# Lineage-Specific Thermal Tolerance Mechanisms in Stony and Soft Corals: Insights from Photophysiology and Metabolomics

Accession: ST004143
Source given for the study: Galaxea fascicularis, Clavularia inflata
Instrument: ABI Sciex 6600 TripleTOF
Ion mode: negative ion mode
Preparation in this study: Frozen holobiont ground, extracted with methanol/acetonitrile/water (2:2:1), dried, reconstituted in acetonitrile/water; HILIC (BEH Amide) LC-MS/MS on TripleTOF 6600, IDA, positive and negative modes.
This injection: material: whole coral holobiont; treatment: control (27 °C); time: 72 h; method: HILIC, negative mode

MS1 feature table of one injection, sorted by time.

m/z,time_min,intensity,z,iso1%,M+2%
346.036,3.42,2.7e3,-,-,-
685.343,3.42,2.6e3,-,-,-
948.581,3.42,2.5e3,1,57,57
168.033,3.42,2.3e3,-,-,-
108.020,3.43,6.0e3,-,-,-
231.020,3.43,3.0e3,-,-,-
309.015,3.43,2.8e3,-,-,-
334.176,3.43,2.7e3,-,-,-
709.320,3.44,2.7e4,1,41,35
672.408,3.44,9.6e3,-,-,-
755.333,3.44,7.4e3,1,46,31
714.354,3.44,6.6e3,1,34,-
707.306,3.44,6.0e3,1,28,-
762.355,3.44,4.6e3,1,38,-
831.332,3.44,4.0e3,1,43,-
245.150,3.44,3.8e3,-,-,-
815.362,3.44,2.8e3,1,41,26
771.312,3.44,2.7e3,1,40,-
711.376,3.45,1.9e4,1,35,-
759.379,3.45,1.6e4,1,39,16
651.358,3.45,1.3e4,-,-,-
699.359,3.45,1.0e4,1,45,14
345.035,3.45,9.0e3,-,-,-
687.334,3.45,3.4e3,-,-,-
385.243,3.45,2.7e3,-,-,-
243.044,3.46,9.6e3,1,13,-
216.034,3.46,2.6e3,-,-,-
649.342,3.48,5.5e3,1,37,-
459.014,3.48,3.1e3,-,-,-
330.203,3.48,2.6e3,-,-,-
671.327,3.49,2.5e4,1,34,-
317.004,3.49,1.3e4,-,-,-
302.028,3.49,5.3e3,-,-,-
378.993,3.49,3.4e3,-,-,-
584.390,3.49,2.6e3,1,43,-
731.348,3.50,2.6e4,1,43,-
707.347,3.50,2.1e4,1,35,-
685.357,3.50,6.0e3,1,30,-
501.024,3.50,5.7e3,1,47,-
625.343,3.50,4.1e3,-,-,-
241.119,3.50,3.6e3,1,15,-
768.344,3.50,2.5e3,1,53,-
191.056,3.51,1.5e4,1,10,-
647.327,3.51,1.3e4,1,36,-
514.323,3.51,1.2e4,1,26,5
683.305,3.51,2.6e3,1,45,-
484.307,3.52,3.7e3,-,-,-
485.260,3.53,2.0e4,1,28,5
532.980,3.53,3.5e3,1,23,-
391.032,3.53,2.3e3,-,-,-
652.368,3.54,1.1e4,-,-,-
394.161,3.55,1.6e4,1,22,-
196.028,3.55,1.4e4,-,-,-
157.035,3.55,4.7e3,-,-,-
474.992,3.55,3.0e3,-,-,-
578.382,3.56,4.5e3,1,23,-
556.361,3.56,3.1e3,-,-,-
790.523,3.60,6.0e3,1,40,13
261.029,3.61,2.4e4,1,10,8
301.092,3.61,1.4e4,1,15,-
220.996,3.61,9.6e3,-,-,-
182.049,3.62,1.7e4,1,8,6
603.317,3.62,3.6e3,1,34,-
934.495,3.62,3.6e3,1,38,-
500.307,3.62,2.7e3,1,17,-
858.500,3.62,2.7e3,1,66,36
394.196,3.63,2.6e3,1,18,-
253.144,3.63,2.5e3,-,-,-
635.340,3.63,2.4e3,1,41,-
187.010,3.64,3.9e3,-,-,-
150.042,3.64,3.7e3,-,-,-
344.999,3.64,3.2e3,1,29,18
202.989,3.64,2.8e3,-,-,-
129.019,3.66,2.6e4,1,6,-
312.075,3.66,1.8e4,1,13,7
136.077,3.66,1.3e4,1,10,-
174.016,3.66,1.3e4,-,-,-
293.014,3.66,4.3e3,-,-,-
99.009,3.66,3.4e3,-,-,-
318.006,3.67,3.1e3,-,-,-
389.183,3.67,2.4e3,-,-,-
527.319,3.68,4.9e3,1,31,-
300.193,3.68,4.5e3,1,15,-
654.289,3.68,3.5e3,-,-,-
565.324,3.68,3.4e3,1,33,-
670.267,3.68,3.3e3,1,37,-
415.255,3.68,2.4e3,1,19,-
318.064,3.70,5.6e3,1,14,-
655.296,3.70,3.7e3,1,38,16
324.066,3.71,2.5e4,1,18,7
705.333,3.71,1.0e4,1,38,31
332.981,3.71,8.0e3,-,-,-
687.323,3.71,6.6e3,1,43,-
371.230,3.71,5.1e3,1,19,-
643.288,3.74,1.3e4,1,32,21
261.124,3.74,3.6e3,-,-,-
792.503,3.76,1.1e4,1,45,14
715.259,3.76,5.6e3,2,69,-
385.244,3.76,2.7e3,1,20,-
703.317,3.76,2.7e3,1,39,-
234.044,3.78,8.6e3,1,12,10
552.328,3.78,7.0e3,1,27,-
216.033,3.78,4.8e3,-,-,-
599.319,3.78,3.4e3,1,35,-
550.312,3.79,9.4e3,1,27,-
1071.607,3.79,3.1e3,-,-,-
1131.628,3.79,3.1e3,1,64,84
1073.619,3.79,2.8e3,1,46,-
568.266,3.79,2.5e3,1,30,-
336.098,3.81,7.7e3,1,24,-
141.017,3.81,6.9e3,-,-,-
357.214,3.81,4.5e3,-,-,-
469.099,3.81,4.1e3,1,22,-
570.281,3.81,4.0e3,-,-,-
447.223,3.81,3.9e3,1,33,-
624.349,3.81,3.5e3,-,-,-
510.328,3.81,3.4e3,-,-,-
616.311,3.81,3.0e3,-,-,-
229.051,3.81,2.9e3,-,-,-
159.015,3.82,7.6e3,-,-,-
604.286,3.82,4.5e3,1,48,74
527.315,3.82,3.6e3,-,-,-
413.105,3.82,3.2e3,-,-,-
389.186,3.82,2.9e3,-,-,-
472.276,3.82,2.8e3,1,20,-
1111.662,3.83,3.0e4,1,62,30
1051.640,3.83,2.3e4,1,55,23
621.274,3.83,2.2e4,1,42,16
166.054,3.83,1.7e4,1,7,-
387.224,3.83,1.4e4,1,18,-
1109.645,3.83,8.0e3,1,56,-
264.970,3.83,6.9e3,-,-,-
1049.627,3.83,6.6e3,1,60,-
106.981,3.83,5.5e3,-,-,-
560.197,3.83,5.0e3,1,20,-
303.065,3.83,5.0e3,-,-,-
562.178,3.83,4.9e3,1,22,-
265.050,3.83,4.9e3,-,-,-
304.053,3.83,4.7e3,1,16,10
395.102,3.83,4.2e3,-,-,-
1114.653,3.83,3.8e3,1,31,-
729.241,3.83,3.1e3,-,-,-
393.136,3.83,3.0e3,-,-,-
79.957,3.83,2.9e3,-,-,-
1081.796,3.83,2.9e3,1,61,-
196.065,3.83,2.9e3,-,-,-
274.042,3.83,2.9e3,-,-,-
242.077,3.83,2.8e3,-,-,-
546.282,3.83,2.8e3,1,51,-
279.003,3.83,2.6e3,-,-,-
197.014,3.83,2.5e3,-,-,-
601.355,3.84,2.6e4,1,34,7
228.063,3.84,1.4e4,-,-,-
136.991,3.84,9.2e3,-,-,-
622.272,3.84,7.1e3,1,50,-
368.086,3.84,5.1e3,1,24,23
338.077,3.84,4.5e3,1,29,24
689.339,3.84,4.5e3,1,31,-
427.254,3.84,4.2e3,-,-,-
294.980,3.84,4.1e3,-,-,-
627.351,3.84,3.9e3,-,-,-
590.207,3.84,3.7e3,-,-,-
522.283,3.85,3.2e4,1,29,-
647.319,3.85,2.1e4,1,35,9
431.232,3.85,1.2e4,1,27,-
219.005,3.85,8.3e3,-,-,-
616.266,3.85,2.7e3,-,-,-
613.320,3.85,2.4e3,-,-,-
227.140,3.85,2.3e3,-,-,-
643.288,3.86,1.8e4,1,33,15
1085.645,3.86,1.6e4,1,53,24
1025.624,3.86,1.4e4,1,48,-
1083.632,3.86,1.4e4,1,51,-
1023.611,3.86,1.3e4,1,49,-
259.060,3.86,5.6e3,-,-,-
253.144,3.86,3.1e3,-,-,-
628.366,3.87,2.5e4,1,34,6
555.350,3.87,1.7e4,1,27,-
510.319,3.87,6.4e3,1,26,-
679.309,3.87,4.2e3,1,40,59
231.135,3.87,3.9e3,-,-,-
61.989,3.89,3.0e4,-,-,-
508.303,3.89,6.8e3,1,25,-
502.273,3.89,4.5e3,1,27,-
548.298,3.91,2.0e4,1,32,-
597.305,3.91,1.2e4,1,30,-
586.277,3.91,5.2e3,1,31,-
581.311,3.91,2.9e3,2,54,-
459.013,3.92,2.3e3,1,35,-
828.481,3.94,1.2e4,1,46,12
637.300,3.95,2.7e3,1,31,20
474.991,3.95,2.4e3,-,-,-
571.285,3.96,4.0e3,-,-,-
989.676,3.96,3.8e3,1,62,19
334.059,3.96,3.7e3,-,-,-
451.217,3.96,3.1e3,1,25,-
290.970,3.97,2.3e3,-,-,-
711.440,3.98,1.6e4,1,42,10
588.292,3.98,4.4e3,1,42,-
614.350,3.98,2.8e3,1,29,-
